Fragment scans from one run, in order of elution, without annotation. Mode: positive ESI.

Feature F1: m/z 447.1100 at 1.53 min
m/z;Abund
289.1089;30
343.1073;56
387.2703;30
403.2579;43
416.3126;88
429.0191;439
430.1440;154
431.0884;1000
437.9447;42
438.9660;50

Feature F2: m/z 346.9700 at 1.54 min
m/z;Abund
108.0435;1000
109.0467;38
239.0798;52
253.2276;26
254.0422;76
269.9776;68
304.2607;31
311.0380;61
328.8661;28
329.0499;264

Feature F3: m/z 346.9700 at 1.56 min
m/z;Abund
108.0262;112
225.0851;47
233.9475;36
243.1381;40
274.1810;40
287.1318;73
303.1817;48
319.1910;61
328.9524;1000
330.1647;94

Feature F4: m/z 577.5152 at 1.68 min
m/z;Abund
265.1174;602
479.3501;381
533.2708;361
542.2491;233
559.3801;818
560.2449;1000
561.2138;975
565.8127;278
568.1207;242
568.8765;766

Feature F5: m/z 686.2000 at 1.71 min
m/z;Abund
355.0692;126
357.0508;150
429.1245;482
430.0897;446
431.0757;1000
659.1686;125
668.2904;217
669.3339;172
674.4866;454
676.9932;173

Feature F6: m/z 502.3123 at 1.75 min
m/z;Abund
119.0846;810
121.0272;730
129.0522;367
163.1516;358
183.0305;282
361.2690;1000
367.3492;290
409.1035;639
485.1239;866
492.4774;330

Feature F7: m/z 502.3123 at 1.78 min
m/z;Abund
281.1295;64
361.3281;464
415.2382;323
429.1925;60
458.2974;81
459.3698;83
466.1404;61
484.1982;501
485.3065;1000
493.6832;75

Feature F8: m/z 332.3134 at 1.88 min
m/z;Abund
122.0378;302
252.9536;111
254.9128;118
260.2218;86
270.2339;101
284.2653;209
287.9761;130
290.2556;594
314.1534;1000
315.1335;511

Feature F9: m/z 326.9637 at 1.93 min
m/z;Abund
98.9836;536
120.0463;19
133.0857;20
153.0692;22
174.9910;137
233.0352;40
251.0443;19
285.0078;19
308.0607;36
326.9612;1000

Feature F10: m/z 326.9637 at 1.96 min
m/z;Abund
133.0054;48
174.9259;87
177.0634;30
250.9615;1000
267.2045;34
271.1660;24
283.1810;32
297.0788;34
309.1989;237
310.1160;28

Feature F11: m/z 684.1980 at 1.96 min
m/z;Abund
149.0435;196
221.0823;306
225.0405;263
239.0931;142
285.0074;221
299.0591;194
341.0153;446
355.0663;382
359.0253;1000
429.0853;243

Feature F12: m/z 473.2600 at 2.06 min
m/z;Abund
401.0571;166
413.3100;377
417.3122;195
429.1693;140
431.1617;310
451.2513;310
455.2667;1000
456.1528;422
464.1345;375
465.2455;150

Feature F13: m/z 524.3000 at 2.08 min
m/z;Abund
240.0337;30
339.2307;605
437.2938;38
481.3338;34
502.3671;41
505.2031;47
506.2166;1000
507.2547;200
514.8842;54
515.7626;34

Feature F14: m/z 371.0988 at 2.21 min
m/z;Abund
128.9728;42
146.9813;43
241.0584;59
259.1086;157
268.2199;25
327.1590;20
353.2161;108
354.0859;36
355.0311;1000

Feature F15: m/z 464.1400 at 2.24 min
m/z;Abund
98.1046;173
113.0955;190
128.1649;238
198.1726;162
229.8473;174
357.8304;202
402.1891;183
404.9364;1000
446.0454;179

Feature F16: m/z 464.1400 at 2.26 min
m/z;Abund
403.8955;71
419.4946;68
429.2485;65
441.8866;96
445.4784;148
446.1435;752
447.1194;1000
454.9075;157
455.8885;124
458.4163;92

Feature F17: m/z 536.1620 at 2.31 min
m/z;Abund
149.0436;436
167.0541;143
221.0826;95
223.0619;86
281.0490;628
299.0594;1000
344.9734;233
359.0253;143
415.0329;354
520.9141;120

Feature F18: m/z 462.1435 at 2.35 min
m/z;Abund
403.0399;35
417.2372;66
418.2135;36
419.1511;28
426.2502;34
431.2445;40
440.3318;25
444.2085;224
445.0881;1000
453.0097;103

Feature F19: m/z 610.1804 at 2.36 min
m/z;Abund
149.0437;139
221.0822;293
239.0926;153
281.0488;132
285.0074;328
299.0595;207
355.0668;1000
400.9810;101
415.0333;84
418.9911;71

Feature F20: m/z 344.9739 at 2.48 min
m/z;Abund
233.0516;78
299.2617;36
301.0869;22
313.1257;34
315.2002;54
326.3666;160
327.1267;1000
328.1143;134
329.0415;152

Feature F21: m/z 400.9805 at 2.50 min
m/z;Abund
299.0876;213
300.1458;478
301.1984;148
311.2263;112
341.1306;126
382.2286;219
383.2024;1000
384.1998;313
385.9281;170
392.4549;135

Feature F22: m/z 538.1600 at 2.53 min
m/z;Abund
281.0034;71
282.0192;44
283.0251;106
353.2502;39
433.2923;38
505.1006;332
519.3923;41
520.2339;255
521.1187;1000
522.0699;36

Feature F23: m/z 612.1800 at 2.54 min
m/z;Abund
149.0433;156
221.0823;308
223.0786;159
285.0071;331
286.0066;125
287.0051;213
299.0598;207
355.0663;687
356.0674;345
357.0645;1000

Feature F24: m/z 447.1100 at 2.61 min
m/z;Abund
342.9830;36
403.1931;31
411.3223;42
416.2599;61
428.2691;73
429.1211;351
430.2139;138
431.0740;1000
437.9171;50
438.9771;70

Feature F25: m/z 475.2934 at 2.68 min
m/z;Abund
363.2421;111
415.2473;30
416.1566;198
419.2333;1000
431.2129;39
432.2303;29
457.1705;152
458.1260;105
459.1877;37
466.0212;49

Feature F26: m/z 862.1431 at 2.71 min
m/z;Abund
677.5938;221
681.9174;112
772.4803;69
809.2919;89
817.9161;167
818.5846;189
827.1325;712
843.3204;393
844.3820;353
845.1802;1000

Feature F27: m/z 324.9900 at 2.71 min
m/z;Abund
95.0849;175
165.0874;479
211.1280;247
252.0355;352
269.1280;469
278.8138;199
296.0247;559
297.0069;395
306.0279;1000
313.0032;342

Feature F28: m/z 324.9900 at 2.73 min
m/z;Abund
255.2223;78
265.2174;156
269.2207;317
279.1613;146
281.0236;73
289.2671;83
290.2583;130
306.0954;115
307.1677;1000
308.1840;168

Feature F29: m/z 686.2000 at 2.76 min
m/z;Abund
341.0373;160
343.0283;135
355.0064;153
357.1272;133
429.0864;553
430.1192;398
431.0606;1000
668.2805;417
669.1939;310
674.2651;318

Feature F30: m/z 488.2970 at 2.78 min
m/z;Abund
400.8991;235
415.1825;1000
429.1421;122
444.1349;223
445.1556;101
453.1827;142
470.2116;566
471.1869;526
479.0113;186
480.1972;162

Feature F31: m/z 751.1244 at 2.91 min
m/z;Abund
390.2741;30
595.8314;34
613.6585;32
653.6307;126
664.5787;34
716.1442;855
728.4043;43
732.7936;134
734.1271;1000
735.1456;50

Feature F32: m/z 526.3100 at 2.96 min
m/z;Abund
341.2153;184
385.2363;80
421.3508;55
507.2626;43
508.3055;1000
509.2526;231
510.1552;52
517.2026;72
518.1760;126
526.3157;89

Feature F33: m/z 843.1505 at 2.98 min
m/z;Abund
411.0576;721
412.0418;1000
808.1126;323

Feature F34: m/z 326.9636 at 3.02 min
m/z;Abund
98.9835;230
133.0847;8
153.0690;11
174.9906;36
233.0345;19
268.9767;9
285.0065;17
308.0605;21
311.9386;16
326.9618;1000

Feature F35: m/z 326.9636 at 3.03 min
m/z;Abund
133.0937;75
174.9379;85
177.1084;65
250.9613;1000
253.1988;44
267.2191;59
291.1799;43
296.9734;66
308.1987;123
309.1399;409

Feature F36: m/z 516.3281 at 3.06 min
m/z;Abund
460.3070;128
472.2635;174
473.3167;144
480.2285;121
481.1945;201
488.0063;156
498.1764;1000
499.3108;951
507.1174;196
507.9093;211

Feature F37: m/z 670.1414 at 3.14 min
m/z;Abund
555.0456;89
571.3929;72
626.4100;89
635.2263;96
639.8613;65
651.5176;136
652.3859;697
653.1773;1000
654.6996;57
660.4673;78

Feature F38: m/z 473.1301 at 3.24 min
m/z;Abund
148.9937;52
174.9851;54
246.0526;51
282.9542;61
413.0732;1000
444.4094;66
473.1322;105

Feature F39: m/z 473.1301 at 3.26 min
m/z;Abund
375.1873;123
413.0265;897
417.3046;165
429.4457;190
431.1315;1000
454.2487;102
455.1898;973
456.1898;286
464.1741;362
465.0291;121

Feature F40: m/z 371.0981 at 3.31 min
m/z;Abund
128.9836;38
147.0370;33
241.1373;51
259.1091;151
268.2650;52
283.0854;26
353.1721;145
354.1894;53
355.0401;1000
355.6838;33

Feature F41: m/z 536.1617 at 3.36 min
m/z;Abund
149.0435;434
167.0540;134
221.0824;102
223.0617;86
281.0488;623
299.0592;1000
341.0144;83
344.9731;265
359.0254;158
415.0328;355

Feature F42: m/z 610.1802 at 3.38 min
m/z;Abund
91.0568;140
149.0436;310
221.0824;455
239.0928;256
281.0488;230
285.0074;1000
299.0594;367
344.9733;151
355.0667;760
400.9810;176

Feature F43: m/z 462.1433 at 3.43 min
m/z;Abund
403.0022;33
418.3080;50
427.3377;33
431.3537;21
444.1344;310
445.1367;1000
446.1585;30
451.0333;26
453.0780;66
453.7878;30

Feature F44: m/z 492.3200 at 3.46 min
m/z;Abund
254.0872;61
406.9774;76
436.2917;114
448.1867;106
457.2909;105
474.1740;686
475.2463;1000
475.9221;117
483.0893;308
483.9246;253

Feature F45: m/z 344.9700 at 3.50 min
m/z;Abund
269.9763;156
288.2864;162
309.0599;93
313.2188;83
317.0880;337
326.0691;183
327.0699;1000
327.2310;193
328.9562;101
344.9709;535

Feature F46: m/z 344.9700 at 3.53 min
m/z;Abund
233.0906;26
245.2018;22
299.3188;22
309.0923;32
315.0408;38
326.1551;181
327.1115;1000
328.1995;74
328.9442;185
335.8342;30

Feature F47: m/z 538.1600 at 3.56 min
m/z;Abund
149.0435;825
281.0488;571
283.0460;614
299.0593;836
300.0591;372
301.0563;1000
346.9711;427
460.9467;418
521.9137;490
522.9111;350

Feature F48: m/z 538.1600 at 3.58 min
m/z;Abund
281.0120;66
282.0910;47
283.0056;102
505.1227;373
519.5708;69
520.3510;211
521.1277;1000
521.8483;53

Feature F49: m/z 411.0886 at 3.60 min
m/z;Abund
274.8534;550
326.9378;140
351.1447;152
367.3007;146
369.1183;575
375.2893;138
392.3132;198
393.1731;1000
394.1008;448
401.9016;152

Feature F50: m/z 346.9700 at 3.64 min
m/z;Abund
103.1035;33
108.0435;1000
109.0473;61
239.0819;76
257.0136;32
269.9757;135
271.9563;59
308.3453;32
311.0390;140
329.0487;693

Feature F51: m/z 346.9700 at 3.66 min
m/z;Abund
108.0874;70
238.9823;59
247.1142;54
287.0821;75
303.1921;62
328.2002;54
329.0445;1000
330.9833;79
337.9789;103
338.8454;46

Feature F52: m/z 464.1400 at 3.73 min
m/z;Abund
128.9527;356
164.8258;120
230.2655;162
290.2959;122
306.0837;171
374.6570;131
385.1051;128
400.8045;124
404.9375;1000
406.9123;217

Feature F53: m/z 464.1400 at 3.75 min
m/z;Abund
327.9438;70
378.9127;253
402.3828;67
442.0571;73
446.0886;1000
447.1140;951
447.8605;88
454.7159;138
455.3832;97
458.4337;126

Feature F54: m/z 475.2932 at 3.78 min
m/z;Abund
358.7768;62
389.8951;188
390.8277;132
416.2426;195
419.2156;1000
431.0570;75
457.2726;353
458.2384;182
466.0152;161
466.8809;113

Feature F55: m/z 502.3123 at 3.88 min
m/z;Abund
361.2375;256
415.2156;204
416.8806;292
417.8862;277
458.2870;177
467.1719;226
484.2324;1000
485.2664;872
493.1598;457
493.9276;643

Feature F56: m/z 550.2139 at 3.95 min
m/z;Abund
221.0581;287
295.1307;82
327.3074;92
369.0846;188
443.1482;136
532.2684;671
533.2646;1000
541.1043;94
541.8867;107
550.2122;116

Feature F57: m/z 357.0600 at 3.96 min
m/z;Abund
91.0567;114
108.0434;190
128.9515;54
268.9923;39
270.9725;63
285.0072;330
286.0089;122
287.0042;1000
339.1937;44
357.0642;833

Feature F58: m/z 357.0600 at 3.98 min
m/z;Abund
245.2087;84
268.9379;162
311.1682;38
326.8978;53
338.2656;37
339.2118;397
340.1834;89
341.0561;39
347.9178;76
348.7150;1000

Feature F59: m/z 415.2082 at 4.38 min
m/z;Abund
119.0307;1000
126.9799;79
133.0128;138
277.0631;85
295.0449;305
327.0901;63
397.2267;150
398.2206;64
406.4094;259
409.8154;81

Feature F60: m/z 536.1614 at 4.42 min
m/z;Abund
149.0436;542
167.0541;171
221.0826;99
223.0618;71
281.0490;653
299.0594;1000
341.0151;66
344.9734;365
359.0256;124
415.0328;136

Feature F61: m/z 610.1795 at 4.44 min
m/z;Abund
149.0435;135
221.0824;264
239.0927;141
281.0487;120
285.0071;366
299.0590;196
355.0665;1000
400.9809;94
415.0323;63
418.9919;66

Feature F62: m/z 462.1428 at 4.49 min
m/z;Abund
239.1437;40
251.1608;37
400.3520;36
418.3715;42
427.3534;40
432.2489;41
444.1979;225
445.1260;1000
452.6504;50
453.5323;66

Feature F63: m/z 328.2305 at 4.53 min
m/z;Abund
90.0625;369
98.9835;241
133.0849;1000
134.0881;617
170.0004;221
177.1109;128
178.1141;144
268.9760;583
294.9911;86
310.0384;515

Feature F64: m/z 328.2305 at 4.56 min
m/z;Abund
133.0052;114
134.0286;90
177.0705;51
178.1308;73
222.1152;46
250.9124;52
253.0222;41
281.0926;48
310.1539;145
311.1662;1000

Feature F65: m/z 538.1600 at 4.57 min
m/z;Abund
149.0437;610
167.0543;248
281.0489;532
282.0497;213
283.0459;610
299.0595;833
300.0595;404
301.0566;1000
346.9718;275
417.0314;569

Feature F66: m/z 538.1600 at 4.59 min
m/z;Abund
281.0327;80
282.1124;36
283.0024;86
505.1357;360
519.5430;43
520.3723;154
521.1569;1000
521.9681;32
529.0027;31
529.9274;32

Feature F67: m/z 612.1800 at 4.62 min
m/z;Abund
149.0438;202
221.0823;250
239.0925;189
285.0071;320
287.0043;265
299.0599;182
301.0557;151
355.0661;624
356.0668;346
357.0645;1000

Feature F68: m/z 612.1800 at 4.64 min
m/z;Abund
221.0441;51
281.0483;58
283.0082;33
355.0327;598
356.0262;396
357.0390;1000
373.0768;53
579.1403;96
594.4454;227
595.2811;105

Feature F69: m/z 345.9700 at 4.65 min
m/z;Abund
108.0435;539
112.0986;452
212.0226;105
243.0046;205
258.0276;740
268.9761;212
270.9551;92
302.0171;417
310.0388;226
328.0481;1000

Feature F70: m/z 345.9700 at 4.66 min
m/z;Abund
107.9796;30
239.1342;23
258.1244;50
301.3729;28
302.0103;1000
303.0415;27
327.2477;150
328.0738;709
329.1344;171
329.9860;26

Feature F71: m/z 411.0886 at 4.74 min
m/z;Abund
275.0218;69
349.2596;119
365.2436;111
367.1610;74
369.1539;154
375.0017;88
393.1576;1000
394.2245;235
402.0087;290
402.8143;145

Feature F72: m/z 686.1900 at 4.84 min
m/z;Abund
343.0387;113
355.0523;115
356.0469;85
357.0663;183
429.1667;357
430.1150;378
431.1393;1000
668.5461;193
669.3448;158
674.4772;87

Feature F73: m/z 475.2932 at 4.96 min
m/z;Abund
363.1533;104
416.2133;52
419.1779;1000
419.8045;45
445.2855;51
457.3752;219
458.2387;125
466.1166;65
466.7405;48
467.3467;41

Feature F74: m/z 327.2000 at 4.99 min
m/z;Abund
89.0882;319
133.0120;1000
177.0454;628
221.0743;397
239.1266;320
250.9392;910
283.1013;219
309.1219;622
310.1738;254
318.2702;162

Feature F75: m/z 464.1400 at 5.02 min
m/z;Abund
404.1047;71
405.1571;87
426.8179;64
428.7866;77
429.4004;161
442.1177;73
445.5180;67
446.1713;988
447.1276;1000
456.2963;68

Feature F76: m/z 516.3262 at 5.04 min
m/z;Abund
379.8817;121
430.8929;127
472.2339;74
480.2285;96
481.2469;170
486.2619;137
498.3182;625
499.2675;1000
507.5594;184
516.3226;166

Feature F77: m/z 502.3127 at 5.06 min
m/z;Abund
121.0273;192
133.0847;1000
164.9197;258
177.1106;223
179.7906;159
324.8503;170
333.0693;158
361.2682;310
409.1047;289
485.1259;174

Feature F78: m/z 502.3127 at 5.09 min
m/z;Abund
361.2563;415
397.2336;104
404.7930;236
415.2151;132
459.2704;140
467.1785;195
484.1992;716
485.2726;1000
493.2641;349
494.3364;195

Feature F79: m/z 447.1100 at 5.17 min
m/z;Abund
234.9347;892
235.9373;324
252.9453;1000
253.9476;447
258.9874;966
277.0157;367
329.9247;343
346.9318;761
347.9340;987
352.9729;342

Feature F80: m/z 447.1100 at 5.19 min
m/z;Abund
333.0262;215
352.9402;840
353.9112;336
370.9636;135
404.8968;143
405.8557;1000
406.8482;390
428.9616;771
430.0238;241
431.0715;934

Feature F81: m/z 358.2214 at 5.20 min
m/z;Abund
186.8833;152
206.8902;86
264.8921;102
280.8690;211
282.8637;141
282.9022;96
298.8794;343
299.8726;146
300.8748;1000
318.8854;133

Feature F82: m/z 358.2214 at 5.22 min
m/z;Abund
263.1633;51
263.9215;100
264.9068;133
316.9803;58
323.1544;53
340.2406;359
341.1530;1000
341.8784;67
348.9843;59
349.8870;89

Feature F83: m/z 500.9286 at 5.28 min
m/z;Abund
387.0285;29
406.8254;27
440.9121;21
459.0146;34
459.8759;1000
477.8276;124
482.2265;37
483.2903;108
483.9788;78

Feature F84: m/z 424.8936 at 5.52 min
m/z;Abund
158.9267;1000
311.0434;80
330.8681;120
383.0091;21
383.9088;61
389.1396;46
406.1198;135
407.0861;188
408.0812;61
415.8268;47

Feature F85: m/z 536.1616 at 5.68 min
m/z;Abund
149.0436;456
167.0541;153
221.0823;97
223.0617;93
281.0488;659
299.0592;1000
344.9733;264
359.0251;160
395.8545;83
415.0328;346

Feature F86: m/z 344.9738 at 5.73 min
m/z;Abund
116.1102;45
173.0764;32
231.1311;34
250.8512;81
285.1588;48
309.2495;43
326.1331;120
327.1155;1000
328.1580;188
328.9016;116

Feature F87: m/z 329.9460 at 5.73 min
m/z;Abund
96.9942;398
98.9833;455
149.0616;436
163.0708;376
270.9689;216
294.9897;186
311.0380;214
311.9396;296
312.0150;647
312.1082;1000

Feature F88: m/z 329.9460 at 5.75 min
m/z;Abund
253.9330;95
270.0277;55
288.8690;415
295.2130;49
299.0751;52
306.8442;53
311.2801;333
312.1069;1000
313.0885;185
321.1389;122

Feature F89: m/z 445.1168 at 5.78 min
m/z;Abund
158.9127;78
331.0347;21
340.9940;45
350.8987;31
403.8751;145
404.9426;27
427.2402;117
428.4348;62
429.1269;1000
436.6639;113

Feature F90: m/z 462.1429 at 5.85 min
m/z;Abund
367.9212;376
386.0129;75
403.0631;63
420.8383;324
427.2368;125
432.3950;65
444.0443;431
445.0529;1000
445.7538;89
452.7981;158

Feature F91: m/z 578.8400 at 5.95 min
m/z;Abund
158.9524;742
465.0752;152
535.3033;154
537.6287;128
543.2883;127
549.2947;292
560.4085;404
561.2352;1000
562.0994;459
570.0257;177

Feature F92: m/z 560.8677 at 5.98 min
m/z;Abund
158.9012;947
424.9861;229
446.9965;323
466.9078;193
517.3287;144
519.8942;192
542.6299;497
543.4113;1000
544.3600;324
552.9304;154

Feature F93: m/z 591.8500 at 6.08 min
m/z;Abund
478.0750;24
547.2186;25
550.8066;123
568.9399;26
573.4489;115
574.7542;1000
575.4849;140
580.4627;59
582.8192;31
583.7782;25

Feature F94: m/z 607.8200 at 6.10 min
m/z;Abund
493.0691;44
494.1447;53
567.0007;35
573.3564;55
577.1179;32
578.0242;32
589.4194;111
590.7383;1000
591.3977;249
598.9413;89

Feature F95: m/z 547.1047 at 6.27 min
m/z;Abund
433.1001;1000
487.1533;21
505.8997;49
517.2005;22
529.1918;131
530.0566;157
538.5195;63

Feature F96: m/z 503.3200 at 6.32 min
m/z;Abund
280.9956;262
415.1098;137
461.8732;1000
462.8640;193
479.9044;125
485.2016;524
486.1396;450
487.0574;137
494.1056;233
494.9008;264

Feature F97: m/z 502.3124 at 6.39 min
m/z;Abund
361.2011;223
415.1640;129
460.8587;514
461.8723;388
479.9181;184
484.1633;460
485.1725;1000
485.8988;134
492.9698;170
493.9339;229

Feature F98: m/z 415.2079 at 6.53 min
m/z;Abund
119.0518;1000
126.9970;65
133.0205;52
247.0615;33
277.0602;70
279.1029;33
295.0930;296
397.1757;101
398.1743;34
406.3170;48

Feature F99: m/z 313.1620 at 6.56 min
m/z;Abund
195.1227;1000
237.1223;31
255.1406;182
295.0609;319

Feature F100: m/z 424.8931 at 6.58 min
m/z;Abund
158.8937;1000
310.9953;80
330.8762;68
350.1448;52
384.0108;73
389.0913;74
406.1230;378
407.1290;540
408.0487;111
415.7543;67

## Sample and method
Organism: Homo sapiens
Mass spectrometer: LTQ Orbitrap Velos
Preparation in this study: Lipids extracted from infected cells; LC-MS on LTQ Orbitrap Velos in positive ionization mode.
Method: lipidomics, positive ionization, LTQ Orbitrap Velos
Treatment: mock infection
Material: cells
Strain: 2B4
Dose: MOI 5
Time: 36 h post-infection
Project: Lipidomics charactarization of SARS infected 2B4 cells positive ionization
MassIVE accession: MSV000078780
